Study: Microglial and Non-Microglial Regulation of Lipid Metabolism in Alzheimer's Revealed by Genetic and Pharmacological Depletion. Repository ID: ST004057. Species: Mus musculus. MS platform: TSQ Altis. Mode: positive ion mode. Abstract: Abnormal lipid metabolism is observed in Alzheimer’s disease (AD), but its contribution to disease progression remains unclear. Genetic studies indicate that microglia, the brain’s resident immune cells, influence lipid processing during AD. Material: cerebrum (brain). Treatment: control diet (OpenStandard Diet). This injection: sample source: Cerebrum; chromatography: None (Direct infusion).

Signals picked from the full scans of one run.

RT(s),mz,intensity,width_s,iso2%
745,608.7,1.5e5,6,-
746,928.0,2.9e5,14,-
746,577.0,2.6e5,151,-
746,689.7,2.5e5,18,-
746,907.2,2.1e5,8,-
746,643.9,2.0e5,13,-
746,943.3,1.9e5,12,-
747,984.6,2.8e5,23,-
747,978.3,2.8e5,15,-
747,980.6,2.4e5,11,-
749,950.2,2.7e5,19,-
749,958.0,2.6e5,39,-
749,936.9,2.5e5,21,-
749,976.6,2.5e5,26,-
749,686.2,2.3e5,32,-
749,947.2,2.3e5,5,-
749,556.3,2.1e5,25,-
750,950.6,2.6e5,12,-
750,960.5,2.5e5,22,-
750,964.5,2.4e5,16,-
751,991.8,2.8e5,41,-
751,641.9,2.5e5,13,-
751,988.2,2.3e5,11,-
752,990.4,2.6e5,7,-
752,658.2,2.2e5,16,-
753,979.3,2.7e5,10,-
753,949.6,2.5e5,41,-
753,703.2,2.5e5,22,-
753,892.0,2.0e5,7,-
753,569.7,1.7e5,10,-
753,891.2,1.7e5,9,-
753,987.3,1.7e5,15,-
754,641.1,2.9e5,13,-
754,715.1,2.6e5,10,-
754,614.3,2.2e5,19,-
755,690.8,2.9e5,17,-
755,956.3,2.9e5,25,-
755,966.3,2.7e5,16,-
755,998.0,2.7e5,18,-
755,964.7,2.5e5,192,-
755,608.5,2.5e5,12,-
755,676.6,2.3e5,9,-
755,613.7,2.2e5,14,-
755,586.3,2.1e5,21,-
756,955.8,2.6e5,36,-
756,619.9,2.1e5,11,-
757,959.7,2.8e5,24,-
757,677.9,2.8e5,7,-
757,660.4,2.7e5,29,-
757,664.2,2.6e5,11,-
757,880.0,2.4e5,16,-
757,554.0,1.9e5,10,-
758,937.5,2.7e5,49,-
758,961.3,2.6e5,9,-
758,627.9,2.4e5,7,-
758,635.6,2.2e5,13,-
759,890.1,2.8e5,14,-
759,930.9,2.8e5,17,-
759,618.5,2.6e5,41,-
759,989.4,2.5e5,18,-
759,577.9,2.1e5,39,-
759,958.4,2.0e5,19,-
760,875.1,2.9e5,9,-
760,976.1,2.3e5,12,-
761,988.8,2.9e5,35,-
761,935.4,2.8e5,44,-
761,984.2,2.6e5,6,-
761,576.7,2.0e5,9,-
761,562.3,1.9e5,164,-
761,578.2,1.9e5,33,-
761,567.8,1.9e5,8,-
762,929.2,2.9e5,13,-
762,609.3,2.7e5,26,-
762,592.5,2.6e5,16,-
762,642.9,2.6e5,10,-
762,546.7,2.3e5,12,-
763,991.3,2.8e5,25,-
763,955.0,2.3e5,7,-
763,642.2,2.3e5,12,-
763,630.0,2.0e5,7,-
764,591.0,2.8e5,13,-
764,950.5,2.3e5,6,-
764,659.2,2.2e5,7,-
765,594.1,2.6e5,11,-
765,644.9,2.6e5,9,-
765,984.7,2.5e5,13,-
765,996.0,2.4e5,13,-
766,864.0,2.8e5,14,-
766,649.7,2.7e5,37,-
766,921.2,2.7e5,8,-
766,995.2,2.0e5,18,-
767,672.0,2.6e5,17,-
767,993.3,2.6e5,34,-
767,924.1,2.3e5,15,-
768,569.2,2.9e5,42,-
768,715.0,2.4e5,9,-
768,570.2,2.3e5,19,-
768,941.2,2.3e5,7,-
768,609.7,2.2e5,10,-
768,605.8,2.2e5,20,-
768,965.4,2.2e5,8,-
768,931.3,2.0e5,10,-
769,918.0,2.7e5,11,-
769,988.2,2.6e5,8,-
769,568.4,2.3e5,13,-
770,975.9,2.4e5,7,-
770,540.6,2.3e5,22,-
771,971.7,2.7e5,10,-
771,893.3,2.6e5,7,-
771,966.2,2.5e5,12,-
771,632.1,2.5e5,8,-
772,969.0,2.4e5,11,-
772,585.5,2.1e5,5,-
773,894.2,2.8e5,15,-
774,691.7,2.0e5,6,-
775,643.9,2.5e5,5,-
775,907.5,2.2e5,4,-
